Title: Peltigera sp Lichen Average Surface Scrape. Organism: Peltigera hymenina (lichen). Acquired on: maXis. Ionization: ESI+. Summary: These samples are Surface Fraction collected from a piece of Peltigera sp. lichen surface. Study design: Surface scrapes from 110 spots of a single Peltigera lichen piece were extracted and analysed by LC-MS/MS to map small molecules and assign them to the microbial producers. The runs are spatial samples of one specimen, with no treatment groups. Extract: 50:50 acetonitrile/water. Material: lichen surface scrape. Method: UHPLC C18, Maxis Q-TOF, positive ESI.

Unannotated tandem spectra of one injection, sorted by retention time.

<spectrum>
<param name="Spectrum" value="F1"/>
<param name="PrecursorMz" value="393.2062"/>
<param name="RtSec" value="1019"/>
<productMz>393.2105 297.2395 284.6967 335.2073 272.2392 175.1353 388.0074 391.1581 252.1709 227.1179 263.0992 136.1095 183.1128 239.1450 146.9859 161.1224 268.0781 302.1678 306.1317 269.1905 309.1969 172.1141</productMz>
<y>100 14 13 10 9 9 9 8 8 8 8 8 8 8 8 8 7 7 7 7 7 7</y>
</spectrum>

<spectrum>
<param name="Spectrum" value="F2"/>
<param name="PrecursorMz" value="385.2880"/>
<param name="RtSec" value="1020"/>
<productMz>385.2902 299.9956 237.2590 324.2319 317.2527 226.2789 225.0799 317.0613 104.0669 119.0907 368.3056 100.8838 253.8362 233.0259 233.2903 245.9393 130.0620 185.1032 245.3030 250.0358 288.9777 161.1300</productMz>
<y>100 8 7 7 7 7 6 6 6 6 6 6 6 6 6 6 5 5 5 5 5 5</y>
</spectrum>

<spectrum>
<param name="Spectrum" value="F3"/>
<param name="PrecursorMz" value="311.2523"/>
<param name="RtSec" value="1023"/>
<productMz>311.2536 309.2047 109.1010 258.8550 228.8308 259.7813 283.8577 266.2920 247.2738 243.0450 165.1234 250.2151 129.9009 299.9059 309.1257 173.0737 195.0993 252.0255 309.1703</productMz>
<y>100 33 10 9 8 8 8 7 7 6 6 6 6 6 6 5 5 5 5</y>
</spectrum>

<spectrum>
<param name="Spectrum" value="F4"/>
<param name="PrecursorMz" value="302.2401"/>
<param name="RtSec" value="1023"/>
<productMz>302.2420 283.2705 300.2885 231.2064 207.9277 218.8823 261.1947 243.7747 262.9894 273.1956 204.9507 258.2502 286.2839 77.8723 283.1707</productMz>
<y>100 28 26 26 25 23 23 23 23 23 21 20 20 19 19</y>
</spectrum>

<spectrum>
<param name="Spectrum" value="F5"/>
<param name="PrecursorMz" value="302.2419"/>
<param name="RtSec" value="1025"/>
<productMz>302.2429 283.1682 254.8868 119.0298 278.9697 195.2106 156.1068 216.8553 126.9395 284.1696 228.9753 300.2783 215.8833 276.3431 294.8605 174.9588 289.2178 165.9660 291.0553</productMz>
<y>100 48 31 30 28 27 26 24 24 24 23 23 22 22 22 22 21 20 20</y>
</spectrum>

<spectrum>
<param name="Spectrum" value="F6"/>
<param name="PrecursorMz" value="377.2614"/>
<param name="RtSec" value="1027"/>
<productMz>377.2648 375.2507 295.1920 170.2054 194.1885 295.2433 112.0266 168.0983 196.0735 309.8235 134.0990 287.2343 149.0148 253.0692 288.2403 353.1097 214.1758 269.2164 375.2849 309.1917</productMz>
<y>100 4 4 4 4 4 4 4 4 3 3 3 3 3 3 3 3 3 2 2</y>
</spectrum>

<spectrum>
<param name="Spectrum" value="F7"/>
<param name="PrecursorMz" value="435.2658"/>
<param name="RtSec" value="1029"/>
<productMz>435.2709 357.3567 339.3473 433.2762 391.2682 329.1819 155.0070 417.3051 283.2042 432.5256 376.2578 255.2396 343.0987 149.1291 371.1675 422.9962 99.0589 334.1732 259.1177 372.3341 432.3187 337.2620</productMz>
<y>100 21 19 12 10 10 9 9 9 9 8 8 8 8 8 8 8 8 7 7 7 7</y>
</spectrum>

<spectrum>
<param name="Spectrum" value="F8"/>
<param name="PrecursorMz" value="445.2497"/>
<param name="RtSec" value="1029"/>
<productMz>377.2654 378.2692 443.3247 379.2653 377.0728 149.0392 166.1891 226.9427 174.9983 131.0626 174.9404 141.1594 90.9897 96.1118 208.0970 401.2761 151.1459 385.1819 373.3486 442.2867 137.0212 138.0202</productMz>
<y>100 21 15 14 10 9 9 9 8 8 8 8 7 7 7 7 7 7 7 7 6 6</y>
</spectrum>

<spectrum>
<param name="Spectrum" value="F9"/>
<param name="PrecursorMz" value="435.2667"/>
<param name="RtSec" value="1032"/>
<productMz>435.2708 433.2811 131.0830 357.2278 335.2396 385.4744 106.0642 252.8727 289.7220 371.1670 133.1051 127.1120 129.9869 235.1662 419.3440 317.3514 358.3599 320.8554 396.4143 337.2323 157.1477 351.2120</productMz>
<y>100 9 7 7 7 7 7 6 6 6 6 6 6 6 6 6 6 5 5 5 5 5</y>
</spectrum>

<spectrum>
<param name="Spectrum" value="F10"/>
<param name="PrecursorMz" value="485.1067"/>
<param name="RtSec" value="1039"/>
<productMz>485.1119 210.8133 133.9908 427.3259 465.0841 311.2582 481.4651 174.1306 482.8065 483.2611 483.3075 165.1414 232.9468 357.1945 237.7926 482.2455 324.1530 442.1905 482.3650 369.9492 394.3372 467.3145</productMz>
<y>100 5 5 5 5 5 4 4 4 4 4 4 4 4 4 4 4 4 4 4 4 4</y>
</spectrum>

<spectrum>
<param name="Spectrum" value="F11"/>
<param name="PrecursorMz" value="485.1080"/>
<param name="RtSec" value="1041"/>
<productMz>485.1124 483.1960 482.2806 192.8735 241.7840 482.3536 402.3695 145.1506 365.1378 302.3167 469.7618 107.9627 371.2943 416.9884 121.0995 392.9750 262.0093 445.7092 138.1138 275.3185 311.0126 394.4362</productMz>
<y>100 2 2 1 1 1 1 1 1 1 1 1 1 1 1 1 1 1 1 1 1 1</y>
</spectrum>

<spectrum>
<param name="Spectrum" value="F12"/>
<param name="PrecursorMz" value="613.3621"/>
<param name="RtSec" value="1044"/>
<productMz>613.3697 217.1076 203.0577 545.3308 263.2327 325.1968 485.9419 308.8822 173.0861 592.8528 146.1138 359.8101 611.4651 336.9224 455.2647 585.3699 289.0489 322.1389 351.2650 376.2157 223.1463 201.0574</productMz>
<y>100 17 13 12 11 11 11 11 10 10 10 9 9 9 9 9 9 9 9 9 9 8</y>
</spectrum>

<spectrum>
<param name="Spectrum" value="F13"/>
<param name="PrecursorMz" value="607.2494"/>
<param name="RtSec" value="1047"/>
<productMz>607.2542 547.2297 579.2573 519.2410 548.2290 226.9527 433.1960 603.5365 299.0666 443.7231 462.1993 371.2514 201.9498 168.1033 487.1921 316.7880 505.2316 550.2769 204.0625 371.1517 433.2374 492.4648</productMz>
<y>100 14 11 10 9 8 7 6 5 5 5 5 5 5 5 5 5 5 5 5 5 5</y>
</spectrum>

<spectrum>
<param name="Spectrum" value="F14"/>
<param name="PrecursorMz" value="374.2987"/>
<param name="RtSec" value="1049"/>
<productMz>374.3013 305.1541 372.1655 372.2762 286.7284 281.0911 147.1136 215.0622 79.0145 217.0779 310.9806 358.2445 371.1451 123.1227 307.2189 330.0091 145.1024 316.1614 248.1351 332.0939 207.1648 279.0858</productMz>
<y>100 12 9 7 6 5 5 5 5 5 5 5 5 4 4 4 4 4 4 4 4 4</y>
</spectrum>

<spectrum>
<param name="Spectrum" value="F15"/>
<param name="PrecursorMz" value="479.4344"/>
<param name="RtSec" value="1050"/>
<productMz>479.4353 462.4290 421.3541 461.4234 321.3204 266.3112 133.0615 68.0989 177.1268 337.2032 465.3051 473.3873 417.3088 433.4032 395.2147 292.9733 413.2702 109.1071 223.0686 368.7783 223.1161 174.9876</productMz>
<y>100 29 20 14 12 11 10 9 9 9 9 9 9 9 9 8 8 8 8 8 8 8</y>
</spectrum>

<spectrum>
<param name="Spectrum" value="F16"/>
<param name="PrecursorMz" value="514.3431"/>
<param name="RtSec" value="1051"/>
<productMz>514.3481 109.1050 511.3174 413.2631 455.3156 264.7544 511.8193 512.2796 362.9042 452.3340 349.1635 495.4550 278.0393 511.8652 482.3017 91.0123 227.9432 235.1968 308.8921 355.2932 501.0751 511.3818</productMz>
<y>100 12 12 10 7 7 6 6 6 6 6 5 5 5 5 5 5 5 5 5 5 5</y>
</spectrum>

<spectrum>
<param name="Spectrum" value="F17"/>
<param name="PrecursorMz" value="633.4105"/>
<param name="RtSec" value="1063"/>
<productMz>633.4176 631.1205 226.9532 631.4937 154.1782 197.1119 305.1265 587.3220 599.8568 267.0366 560.4468 356.9880 522.3713 243.0174 629.7010 327.0948 362.9310 232.9774 631.1868 329.2509 499.9058 610.1373</productMz>
<y>100 20 16 12 12 10 10 10 10 9 9 9 9 9 9 8 8 8 8 8 8 8</y>
</spectrum>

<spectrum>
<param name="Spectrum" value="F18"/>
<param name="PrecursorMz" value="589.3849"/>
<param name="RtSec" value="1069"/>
<productMz>589.3925 544.3971 277.2076 487.4392 568.2577 327.3108 177.1589 262.2318 151.1534 203.0265 377.0771 451.4465 277.2573 410.3538 473.6870 561.3423 320.0276 573.5403 586.2275 208.1231 224.9845 306.1842</productMz>
<y>100 11 10 9 8 8 8 8 8 7 7 7 7 7 7 7 7 7 7 7 7 7</y>
</spectrum>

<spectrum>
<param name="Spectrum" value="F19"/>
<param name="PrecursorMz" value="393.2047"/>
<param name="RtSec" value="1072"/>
<productMz>393.2094 391.2716 375.3120 59.0283 215.1384 261.1274 374.3009 167.0242 217.0343 332.1681 391.2095 210.1292 223.1284 280.0980 317.1749 363.0794 209.1954 308.1306 390.8986 179.9007 298.3708 319.2910</productMz>
<y>100 12 6 4 4 4 4 4 4 4 3 3 3 3 3 3 3 3 3 3 3 3</y>
</spectrum>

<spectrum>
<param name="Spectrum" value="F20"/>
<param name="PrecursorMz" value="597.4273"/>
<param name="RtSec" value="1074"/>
<productMz>597.4339 594.0408 439.2453 47.9167 173.0792 475.4041 362.9430 594.7250 174.0966 239.2345 351.2986 589.4510 226.9491 122.9949 327.0048 207.0392 247.1709 516.1080 223.0538 241.2242 299.2069 595.3342</productMz>
<y>100 14 14 11 10 10 10 10 10 10 10 10 9 9 9 9 9 9 8 8 8 8</y>
</spectrum>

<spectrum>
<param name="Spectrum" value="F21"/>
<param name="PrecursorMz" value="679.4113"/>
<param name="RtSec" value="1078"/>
<productMz>679.4185 677.4463 677.4108 620.6975 201.9500 336.9233 158.9595 226.9469 331.2615 382.9430 522.9525 145.1025 225.1066 243.9394 677.8700 677.7145 410.1799 217.1631 351.2534 592.3094 624.4022 537.1023</productMz>
<y>100 21 10 8 7 7 7 6 6 6 6 6 6 6 6 6 6 6 6 6 6 6</y>
</spectrum>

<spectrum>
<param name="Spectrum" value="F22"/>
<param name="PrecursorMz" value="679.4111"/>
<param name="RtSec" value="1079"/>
<productMz>679.4179 677.4334 677.3910 226.9459 677.5322 259.1850 248.1385 677.2642 574.0269 663.1360 403.2361 677.6889 353.2932 406.9521 320.9039 366.9273 371.2557 279.2291 292.9634 331.2363 219.1681 116.1186</productMz>
<y>100 9 6 5 4 3 3 3 3 3 3 3 3 3 3 2 2 2 2 2 2 2</y>
</spectrum>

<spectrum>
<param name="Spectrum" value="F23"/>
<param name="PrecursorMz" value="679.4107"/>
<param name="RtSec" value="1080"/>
<productMz>679.4163 677.4244 677.4805 676.5208 173.0748 389.1294 152.0674 234.8340 472.3489 677.7043 178.8049 381.1807 404.9244 473.1106 408.2876 669.7703 371.1586 379.2325 217.1046 257.1478 592.9007 639.1197</productMz>
<y>100 8 6 3 3 2 2 2 2 2 2 2 2 2 2 2 2 2 2 2 2 2</y>
</spectrum>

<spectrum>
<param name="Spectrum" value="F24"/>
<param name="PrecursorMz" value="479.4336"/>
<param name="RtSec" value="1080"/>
<productMz>479.4371 321.3221 461.4235 462.4355 421.3597 477.3883 217.0971 423.3823 225.1423 351.1938 477.2772 355.2425 205.1303 477.4322 438.3567 477.3380 450.9556 322.3199 393.0694 465.1484 319.3014 322.2565</productMz>
<y>100 29 28 19 18 14 14 12 11 11 10 9 8 8 8 8 8 7 7 7 7 7</y>
</spectrum>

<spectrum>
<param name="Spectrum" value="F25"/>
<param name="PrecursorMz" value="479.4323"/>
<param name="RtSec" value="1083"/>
<productMz>479.4352 461.4326 321.3260 421.3558 462.4258 233.1964 217.1049 145.1028 307.1884 320.3093 474.8491 167.1273 373.2452 373.8341 439.3332 445.2855 355.2285 66.9901 328.2335 340.3546 71.9798 441.2985</productMz>
<y>100 48 25 17 13 12 11 10 10 10 10 9 9 9 9 9 9 9 9 9 9 9</y>
</spectrum>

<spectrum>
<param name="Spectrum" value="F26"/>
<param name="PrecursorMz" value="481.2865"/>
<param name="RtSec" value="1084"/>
<productMz>481.2894 479.4388 461.4297 462.4274 421.3524 355.2210 225.1356 321.3214 479.3475 441.3017 461.3634 49.9015 445.2935 460.3622 396.6649 478.7383 129.9850 177.1350 441.2744 424.0821 465.2606 173.0750</productMz>
<y>100 88 19 14 14 12 11 10 9 8 7 7 7 7 7 7 7 7 7 6 6 6</y>
</spectrum>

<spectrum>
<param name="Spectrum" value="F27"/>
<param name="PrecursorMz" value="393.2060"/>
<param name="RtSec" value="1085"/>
<productMz>393.2097 391.2819 125.1328 311.2301 157.0907 253.1892 205.1533 249.1618 377.3245 241.9883 342.7379 378.3204 174.9880 391.1859 217.0284 280.2047 213.1653 335.2222 118.0807 175.1472 287.1807 199.1093</productMz>
<y>100 14 8 7 7 6 5 5 5 5 5 5 5 4 4 4 4 4 4 4 4 4</y>
</spectrum>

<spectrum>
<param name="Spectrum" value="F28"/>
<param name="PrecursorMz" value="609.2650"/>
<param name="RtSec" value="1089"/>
<productMz>609.2702 591.2529 551.2495 531.2335 550.2695 559.2386 436.3386 499.2042 606.4272 522.1936 578.2327 561.2290 532.2553 202.9017 485.2221 365.1910 135.1222 502.2619 560.2363 182.1661 494.9379 549.2658</productMz>
<y>100 15 15 11 11 11 11 10 10 9 9 8 8 8 8 8 7 7 7 7 7 7</y>
</spectrum>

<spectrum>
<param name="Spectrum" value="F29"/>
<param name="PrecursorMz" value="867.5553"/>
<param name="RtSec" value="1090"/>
<productMz>436.3379 867.5609 437.3412 455.3095 452.3145 453.2624 659.2844 660.3000 198.8397 438.3057 285.8297 720.6332 863.1414 456.3114 741.6320 585.2302 441.2496 865.4584 449.2838 510.9841 544.7035 798.5443</productMz>
<y>100 28 18 17 12 7 7 7 6 6 5 5 5 5 5 5 5 5 5 5 5 5</y>
</spectrum>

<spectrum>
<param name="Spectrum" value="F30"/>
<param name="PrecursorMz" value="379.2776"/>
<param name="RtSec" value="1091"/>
<productMz>379.2796 159.1183 377.3192 376.3210 209.1090 253.2341 165.0238 172.9900 247.1957 295.1204 230.9886 255.2047 158.9646 176.0056 193.2136 227.1779 248.1573 357.0254 376.9223 377.1541 238.8497 311.0511</productMz>
<y>100 20 14 11 7 7 7 7 7 7 6 6 6 6 6 6 6 6 6 6 6 6</y>
</spectrum>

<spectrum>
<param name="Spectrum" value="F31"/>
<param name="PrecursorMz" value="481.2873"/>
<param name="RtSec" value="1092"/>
<productMz>479.4339 481.2879 462.4358 461.4283 421.3542 321.3256 356.2300 479.2904 479.3385 225.1437 479.2191 217.1048 227.1556 406.8533 312.2633 322.3368 357.1570 405.1769 108.8517 446.7643 417.3297 125.1084</productMz>
<y>100 52 33 25 23 19 13 13 12 11 10 10 10 9 8 8 8 8 8 8 8 8</y>
</spectrum>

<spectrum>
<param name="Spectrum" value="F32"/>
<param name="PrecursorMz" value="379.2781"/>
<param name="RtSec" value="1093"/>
<productMz>379.2802 377.3049 377.2698 377.2145 337.2441 162.9264 376.3123 95.0844 157.0982 325.2113 376.3548 334.1881 149.1342 187.0201 199.1487 159.1128 214.7941 319.1880 142.1640 158.9622 309.2043 250.1493</productMz>
<y>100 12 10 7 7 7 7 6 6 6 6 6 6 5 5 5 5 5 5 5 5 4</y>
</spectrum>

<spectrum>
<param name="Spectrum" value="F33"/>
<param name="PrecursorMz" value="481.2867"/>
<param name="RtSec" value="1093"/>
<productMz>479.4390 481.2895 461.4266 479.3487 125.1054 355.2189 462.4267 226.1563 186.9983 321.3261 450.2337 69.0865 421.3619 461.9651 355.3204 321.2002 478.3770 478.4145 133.0687 218.0942 256.2521 418.9626</productMz>
<y>100 74 62 21 21 18 16 13 13 12 12 11 10 10 10 9 9 9 9 9 9 9</y>
</spectrum>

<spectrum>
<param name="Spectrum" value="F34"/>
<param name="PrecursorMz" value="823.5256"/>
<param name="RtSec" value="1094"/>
<productMz>436.3391 217.1029 481.2719 121.1040 413.2660 97.0998 566.4089 688.5670 437.3318 465.3036 810.7507 305.1578 370.7079 408.3042 406.3039 501.2769 820.4705 310.2340 307.0347 229.1172 438.3406 801.7538</productMz>
<y>100 95 62 59 56 55 54 52 47 47 47 46 46 46 45 45 45 42 41 40 40 40</y>
</spectrum>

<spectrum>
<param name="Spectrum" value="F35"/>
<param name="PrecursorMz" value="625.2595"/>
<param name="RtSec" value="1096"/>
<productMz>625.2651 340.3525 325.2109 521.2614 538.2629 311.2975 565.2466 465.2184 566.2377 494.2637 466.2332 493.2543 381.2982 523.2518 549.2498 479.2486 492.2086 452.2225 522.2524 575.2352 622.3618 225.1729</productMz>
<y>100 18 17 16 13 12 12 12 11 10 9 8 8 8 8 7 7 7 7 7 7 7</y>
</spectrum>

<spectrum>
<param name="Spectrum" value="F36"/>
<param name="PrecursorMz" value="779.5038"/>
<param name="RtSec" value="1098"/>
<productMz>779.5073 184.0737 337.2736 695.5168 221.1707 769.6217 113.0572 777.5019 777.9152 640.5205 775.5248 478.2424 625.5031 693.2706 97.0626 305.9895 609.7936 184.1306 349.0121 776.7566 385.2022 423.1771</productMz>
<y>100 15 11 11 11 11 10 10 10 10 10 9 9 9 9 9 9 9 9 9 9 9</y>
</spectrum>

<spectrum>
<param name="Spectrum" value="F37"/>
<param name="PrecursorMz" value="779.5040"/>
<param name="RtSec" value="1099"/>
<productMz>779.5124 184.0704 533.0746 437.2328 357.2068 153.0903 335.0401 362.9355 363.0568 371.1564 694.4393 334.2354 619.3653 759.5226 776.6856 221.1380 439.1410 619.4445 481.3723 573.3219 595.4971 173.0779</productMz>
<y>100 30 10 9 9 9 9 8 8 8 8 8 8 8 8 8 8 8 8 8 8 8</y>
</spectrum>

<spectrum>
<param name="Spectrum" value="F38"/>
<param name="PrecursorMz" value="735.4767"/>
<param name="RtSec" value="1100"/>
<productMz>735.4852 171.0143 389.2126 158.9698 162.9773 149.1366 733.4789 226.9473 337.1273 362.9268 498.3936 574.4379 435.3249 436.3346 699.7471 732.0753 243.9492 430.9156 731.4692 350.3035 467.2894 236.9865</productMz>
<y>100 11 11 10 10 9 9 9 9 9 9 9 9 9 9 9 8 8 8 8 8 8</y>
</spectrum>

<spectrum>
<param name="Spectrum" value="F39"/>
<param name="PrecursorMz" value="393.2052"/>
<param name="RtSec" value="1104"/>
<productMz>393.2097 391.2843 391.1911 325.2722 149.0199 211.1749 220.1653 391.2489 211.2067 377.2917 159.0074 226.9471 245.1162 296.2054 341.0156 66.9102 175.0354 313.1716 317.2175 135.1315 141.1335 207.1594</productMz>
<y>100 9 4 4 4 4 4 4 3 3 3 3 3 3 3 3 3 3 3 3 3 3</y>
</spectrum>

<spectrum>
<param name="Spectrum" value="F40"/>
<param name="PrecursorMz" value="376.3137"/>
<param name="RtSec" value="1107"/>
<productMz>376.3185 217.1283 374.3064 350.1360 315.1474 158.1228 373.1725 157.9727 295.3637 203.0494 185.2064 289.0661 319.2593 239.0500 262.8996 374.1574 300.2236 305.2484 306.1566 374.2672 360.9289 370.4438</productMz>
<y>100 4 4 4 4 4 3 3 3 3 3 3 3 3 3 3 3 3 3 3 3 3</y>
</spectrum>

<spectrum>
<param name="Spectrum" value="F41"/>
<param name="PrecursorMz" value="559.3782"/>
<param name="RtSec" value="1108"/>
<productMz>559.3830 185.1360 123.1164 226.9541 199.1235 515.3852 534.1187 210.9958 501.3262 219.1655 356.9056 557.5814 135.0021 491.4201 522.3625 557.0740 126.0309 137.0564 471.2475 361.3109 460.9992 165.0266</productMz>
<y>100 13 11 11 10 10 10 9 9 9 9 9 9 9 9 9 8 8 8 8 8 8</y>
</spectrum>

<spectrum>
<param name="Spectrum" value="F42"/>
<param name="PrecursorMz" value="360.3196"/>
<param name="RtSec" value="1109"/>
<productMz>360.3221 226.9506 240.8041 349.0752 254.2806 302.8917 159.9777 300.7755 317.2389 341.9058 337.6720 345.3887 357.2590 358.2038 302.2028 325.7033 229.0977 158.9602</productMz>
<y>100 12 5 5 4 4 4 4 4 4 4 4 4 4 4 4 3 3</y>
</spectrum>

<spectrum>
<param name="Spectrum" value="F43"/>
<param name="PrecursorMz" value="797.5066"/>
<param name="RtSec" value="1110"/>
<productMz>797.5128 456.3166 519.2891 520.2964 265.9598 793.5502 734.5196 226.9488 216.9170 361.3147 300.8616 524.1238 392.9237 459.3292 213.1229 423.0047 792.6832 430.9048 635.4760 376.3235 108.0847 314.6631</productMz>
<y>100 31 27 19 18 16 16 14 12 12 11 11 10 10 10 9 9 9 9 9 9 9</y>
</spectrum>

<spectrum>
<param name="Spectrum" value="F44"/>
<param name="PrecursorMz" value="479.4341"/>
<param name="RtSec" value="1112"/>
<productMz>479.4380 461.4253 421.3557 462.4368 477.4230 423.3665 248.1824 395.1123 188.0201 225.1217 394.2729 462.2642 225.1475 173.9993 321.3223 458.0886 128.8528 223.1075 424.3770 146.0800 459.2992 476.3976</productMz>
<y>100 40 24 22 16 13 13 11 11 10 10 10 10 10 10 10 9 9 8 8 8 8</y>
</spectrum>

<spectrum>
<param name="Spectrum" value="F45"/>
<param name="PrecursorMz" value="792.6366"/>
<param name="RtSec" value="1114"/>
<productMz>455.3131 456.3155 519.2880 360.3217 457.2948 313.2124 362.9210 452.3280 421.2504 319.1558 474.3672 451.3312 361.3236 614.4709 637.1855 357.1721 226.8841 322.9646 706.3906 265.9642 354.2967 773.8007</productMz>
<y>100 25 19 17 12 10 10 9 9 8 8 8 7 7 7 7 7 7 7 6 6 6</y>
</spectrum>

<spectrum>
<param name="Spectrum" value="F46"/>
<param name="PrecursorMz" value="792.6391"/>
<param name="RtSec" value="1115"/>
<productMz>455.3109 456.3108 360.3147 519.2799 457.2951 458.2810 457.3242 234.9167 252.8671 382.7372 453.3220 261.1301 435.3206 274.1443 430.2072 497.1901 198.1615 461.1912 257.1897 329.1369 449.3178 451.3221</productMz>
<y>100 34 10 8 6 6 5 5 5 5 5 4 4 4 4 4 4 4 4 4 4 4</y>
</spectrum>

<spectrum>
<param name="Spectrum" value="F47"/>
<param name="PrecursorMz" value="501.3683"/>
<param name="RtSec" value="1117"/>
<productMz>501.3739 226.9495 499.3681 307.1711 408.8961 436.3433 184.8937 401.2253 432.0963 455.3334 169.0498 239.2318 261.1310 362.9248 461.2730 240.2395 294.9384 457.2551 214.0920 338.3493 364.9407 158.9650</productMz>
<y>100 18 11 7 7 7 7 7 6 6 6 6 6 6 6 6 6 6 6 6 6 5</y>
</spectrum>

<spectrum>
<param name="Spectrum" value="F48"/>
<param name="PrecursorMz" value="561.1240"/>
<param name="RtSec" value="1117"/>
<productMz>559.1310 559.3826 561.1277 559.0645 217.1050 498.7718 220.9282 364.4352 427.2816 360.9669 365.1955 513.3506 558.4394 558.7620 338.3309 406.2361 518.2224 268.0950 558.8433 332.7456 353.2341 223.0901</productMz>
<y>100 61 41 5 3 3 3 3 3 3 3 3 3 3 3 3 3 3 3 3 3 3</y>
</spectrum>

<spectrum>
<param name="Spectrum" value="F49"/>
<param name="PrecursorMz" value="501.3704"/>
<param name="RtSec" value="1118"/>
<productMz>501.3705 226.9540 283.1412 499.3753 162.9063 226.9235 300.9622 227.0824 498.8162 227.9560 363.7819 388.8164 437.2440 219.0714 282.0538 430.2778 437.2084 498.3229 112.0838 249.1088 463.3013 482.4040</productMz>
<y>100 49 13 13 12 11 11 11 11 10 10 10 10 10 10 10 10 9 9 9 9 9</y>
</spectrum>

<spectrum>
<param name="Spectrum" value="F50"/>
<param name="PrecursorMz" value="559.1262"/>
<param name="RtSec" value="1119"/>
<productMz>559.1323 373.1156 557.4043 374.1091 413.7515 556.3941 287.0020 373.2836 390.0255 129.9850 270.9865 534.6104 557.5098 209.0228 294.9428 385.4363 546.1911 489.9691 217.0988 431.3885 224.0659 374.2225</productMz>
<y>100 1 1 1 1 1 1 1 1 1 1 1 1 1 1 1 1 1 1 1 1 1</y>
</spectrum>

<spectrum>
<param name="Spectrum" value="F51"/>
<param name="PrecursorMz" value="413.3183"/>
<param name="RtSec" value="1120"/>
<productMz>413.3218 411.2885 371.1732 410.3497 143.1553 400.2605 311.2058 284.2337 371.1142 259.2076 265.9578 343.1286 323.2294 153.0853 244.2289 276.0787 349.1866 173.0936 239.1729 308.2005 392.9396 390.7530</productMz>
<y>100 12 11 10 9 8 8 7 7 7 7 7 6 6 6 6 6 6 6 6 6 6</y>
</spectrum>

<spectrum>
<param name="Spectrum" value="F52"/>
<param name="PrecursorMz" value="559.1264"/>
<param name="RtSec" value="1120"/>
<productMz>559.1314 550.9276 557.3004 373.0954 456.5569 277.6951 456.9483 216.9406 499.2071 191.8496 497.4699 337.3978 544.8480 158.9623 245.2379 501.2047 238.1553 63.9800 230.0823 557.4224 542.3190 207.0307</productMz>
<y>100 1 1 1 1 1 1 1 1 1 1 1 1 1 1 1 1 1 1 1 1 1</y>
</spectrum>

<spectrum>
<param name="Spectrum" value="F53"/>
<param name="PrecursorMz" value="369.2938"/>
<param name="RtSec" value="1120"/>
<productMz>369.2975 355.0680 285.0137 356.0664 367.2734 208.8791 293.7240 65.0945 265.0132 266.0229 286.0040 250.9700 280.9483 309.2009 192.9981 301.1450 308.2706 294.7961 299.3723 301.2141 320.8081 167.0397</productMz>
<y>100 15 11 8 6 4 4 4 4 4 4 3 3 3 3 3 3 3 3 3 3 3</y>
</spectrum>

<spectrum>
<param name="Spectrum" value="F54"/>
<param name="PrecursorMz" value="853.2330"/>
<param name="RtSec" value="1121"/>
<productMz>853.2427 675.7639 803.0396 851.6476 271.1767 622.7781 295.9283 585.4041 744.3398 390.9579 339.0156 421.2263 505.2311 338.2648 797.5273 187.0637 203.0635 226.9485 310.1956 517.1805 783.5927 217.0960</productMz>
<y>100 8 8 8 7 7 7 7 7 7 7 7 7 6 6 6 6 6 6 6 6 6</y>
</spectrum>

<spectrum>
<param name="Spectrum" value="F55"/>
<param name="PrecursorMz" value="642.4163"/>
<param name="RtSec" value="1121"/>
<productMz>507.1361 217.0960 640.5286 302.2202 628.0692 573.4890 630.4207 639.9714 329.2450 455.2820 257.2153 337.2625 439.2079 463.2839 638.2506 173.0729 301.0311 597.3006 158.9620 226.9563 639.4788 371.1562</productMz>
<y>100 99 71 58 58 56 54 54 53 53 52 52 52 52 52 51 51 51 49 49 49 48</y>
</spectrum>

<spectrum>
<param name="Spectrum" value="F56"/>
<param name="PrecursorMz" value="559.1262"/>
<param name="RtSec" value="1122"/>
<productMz>559.1327 557.3049 239.9868 392.8972 226.9459 525.4291 337.2485 250.9753 395.3430 537.7963 557.5446 496.3127 539.1819 229.0333 475.3096 488.2404 532.6760 357.9107 425.3423 515.3814 225.0626 330.3034</productMz>
<y>100 4 3 2 2 2 2 2 2 2 2 2 2 2 2 2 2 2 2 2 2 2</y>
</spectrum>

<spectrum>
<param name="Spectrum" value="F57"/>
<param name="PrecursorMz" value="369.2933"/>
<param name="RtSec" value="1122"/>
<productMz>369.2969 355.0620 356.0857 367.2889 261.1441 274.0658 268.9791 281.0522 266.9266 307.2725 252.8739 341.2075 351.3069 308.8235 367.1954 331.2627 325.3269 361.9116 226.9477 288.3360 247.2309 285.0133</productMz>
<y>100 8 8 7 5 5 4 4 4 4 4 4 4 4 4 4 4 4 4 4 3 3</y>
</spectrum>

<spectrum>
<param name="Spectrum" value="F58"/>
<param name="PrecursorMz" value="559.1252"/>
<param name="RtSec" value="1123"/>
<productMz>559.1313 173.0744 557.3185 176.0904 356.0901 466.2661 378.8961 556.4728 525.7523 242.8500 129.9782 373.1081 500.3418 543.4599 555.4169 557.4866 534.5557 173.1290 524.6622 557.3555 486.2715 510.7957</productMz>
<y>100 24 14 9 9 9 9 9 8 8 8 8 8 8 8 8 7 7 7 7 7 7</y>
</spectrum>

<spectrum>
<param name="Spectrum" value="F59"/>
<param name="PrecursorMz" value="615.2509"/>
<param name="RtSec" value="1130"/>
<productMz>539.2396 540.2437 615.2588 510.1963 226.9539 543.3903 584.2318 541.2424 539.4445 613.3435 599.4916 458.3023 530.9631 125.0942 259.1694 538.9408 174.0783 587.5684 526.2225 233.1386 307.3034 314.2858</productMz>
<y>100 45 26 20 16 14 14 11 10 10 9 9 9 9 8 8 8 8 8 8 8 7</y>
</spectrum>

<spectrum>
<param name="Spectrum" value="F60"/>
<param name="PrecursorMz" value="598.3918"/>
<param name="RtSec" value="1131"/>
<productMz>595.2842 598.3961 594.2839 596.2980 595.3682 226.9482 535.2440 595.4973 243.9430 58.0370 174.1650 507.2168 313.2951 200.2090 596.8435 184.8842 233.1568 480.3469 447.9226 259.0476 339.1403 443.3094</productMz>
<y>100 97 25 16 13 13 12 11 10 9 9 9 9 8 8 8 8 8 7 7 7 7</y>
</spectrum>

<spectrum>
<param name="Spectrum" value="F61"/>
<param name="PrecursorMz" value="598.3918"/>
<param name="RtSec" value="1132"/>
<productMz>598.3961 595.2798 594.2698 226.9493 562.8586 596.2867 162.9034 595.9240 226.1890 282.2906 235.1514 228.1930 173.0869 430.9045 458.3869 167.0833 521.4114 536.2578 379.9617 528.1731 578.3937 595.3752</productMz>
<y>100 26 24 12 11 10 9 9 8 8 8 8 8 8 8 7 7 7 7 7 7 7</y>
</spectrum>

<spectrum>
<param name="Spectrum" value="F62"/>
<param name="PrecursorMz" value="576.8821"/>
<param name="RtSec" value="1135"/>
<productMz>576.8864 507.1478 574.3998 573.4761 226.9439 442.8746 475.2472 510.8936 575.3416 163.0862 364.2215 372.1497 317.2809 400.9053 567.8538 573.4107 438.1858 540.8497 164.0688 393.3575 440.9431 508.9527</productMz>
<y>100 21 20 19 18 18 18 17 17 16 16 16 16 16 16 16 15 15 15 15 15 15</y>
</spectrum>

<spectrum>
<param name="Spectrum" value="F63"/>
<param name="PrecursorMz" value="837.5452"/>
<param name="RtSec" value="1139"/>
<productMz>837.5553 408.3028 455.3031 362.2978 834.7650 173.0768 250.1745 206.1502 456.3127 251.1760 702.8548 779.7096 835.5651 226.9502 663.3607 217.1060 477.3056 500.3759 579.4224 222.1806 197.0779 221.1711</productMz>
<y>100 44 30 25 24 21 21 18 16 15 15 15 15 14 14 13 12 11 11 11 11 11</y>
</spectrum>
